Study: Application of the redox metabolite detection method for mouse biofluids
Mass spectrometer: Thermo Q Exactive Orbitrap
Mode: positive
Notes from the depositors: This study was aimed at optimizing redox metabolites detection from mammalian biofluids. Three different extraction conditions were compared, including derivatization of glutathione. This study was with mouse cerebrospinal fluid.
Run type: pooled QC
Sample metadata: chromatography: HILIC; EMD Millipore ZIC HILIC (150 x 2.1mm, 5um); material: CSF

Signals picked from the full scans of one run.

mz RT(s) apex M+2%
474.009 209 2.4e6 12
440.943 209 1.8e5 -
121.040 209 1.7e5 -
139.050 209 1.4e5 -
868.886 209 1.3e5 27
178.123 209 1.2e5 -
532.014 209 4.7e4 -
410.940 209 4.4e4 -
466.907 210 3.2e5 19
448.976 210 7.2e4 -
164.067 210 4.1e4 -
450.933 212 1.0e6 13
846.904 212 1.3e5 -
852.887 212 5.5e4 -
836.914 213 3.8e5 22
300.091 213 7.4e4 -
74.096 215 8.5e6 -
135.102 216 5.0e5 -
239.175 216 1.5e5 -
496.938 218 5.2e4 -
167.081 219 6.8e4 -
185.092 222 9.2e5 -
444.032 222 4.9e4 -
355.284 222 4.3e4 -
113.071 228 4.2e5 -
130.159 229 1.1e6 -
127.087 229 1.7e5 -
418.932 229 4.4e4 -
414.005 231 1.1e7 8
257.076 231 6.4e5 -
443.040 231 1.2e5 -
118.123 232 1.2e5 -
510.311 232 4.2e4 -
814.933 234 1.9e6 23
809.977 234 2.7e5 27
491.983 234 1.5e5 -
90.548 234 5.9e4 -
418.961 235 5.9e6 8
378.968 235 1.1e5 -
90.546 235 4.8e4 -
434.935 237 6.2e5 15
442.037 237 6.0e5 -
150.112 237 2.4e5 -
308.279 237 4.0e4 -
74.096 238 6.5e6 -
836.914 246 4.2e5 26
852.888 246 7.6e4 -
630.049 247 5.6e4 -
114.091 249 6.1e5 -
437.345 250 9.2e4 -
268.104 252 2.5e5 -
180.087 252 1.2e5 -
364.136 252 4.6e4 -
240.142 252 4.1e4 -
286.117 252 4.1e4 -
905.835 253 1.2e5 -
440.943 255 3.3e5 10
931.851 255 1.4e5 -
928.832 255 6.1e4 -
858.896 255 5.6e4 -
74.096 256 8.7e6 -
130.159 256 1.4e6 -
456.917 258 4.5e4 -
220.118 261 2.8e5 -
74.096 262 7.8e6 -
157.170 262 2.1e5 -
932.860 262 7.4e4 -
580.322 262 6.0e4 -
305.268 262 5.9e4 -
372.065 264 7.4e4 -
334.113 268 6.4e4 -
289.055 268 4.5e4 -
114.091 270 6.1e5 -
143.081 270 1.8e5 -
74.096 271 6.4e6 -
436.342 273 3.1e5 -
74.096 274 8.0e6 -
880.825 274 4.2e4 -
930.848 276 1.8e5 -
408.971 276 1.1e5 -
217.082 276 6.3e4 -
422.337 276 4.3e4 -
933.864 277 4.3e4 -
210.133 279 6.9e4 -
114.066 286 2.2e5 -
415.098 286 7.6e4 -
130.159 288 1.4e6 -
407.269 288 2.4e5 -
462.925 288 6.1e4 -
708.486 288 4.6e4 -
285.200 288 4.1e4 -
166.086 289 1.2e5 -
98.984 289 5.9e4 -
654.565 289 4.6e4 -
120.081 291 8.6e4 -
135.102 292 4.3e5 -
130.159 294 1.4e6 -
176.113 294 3.5e5 -
129.105 294 1.8e5 -
242.222 294 7.4e4 -
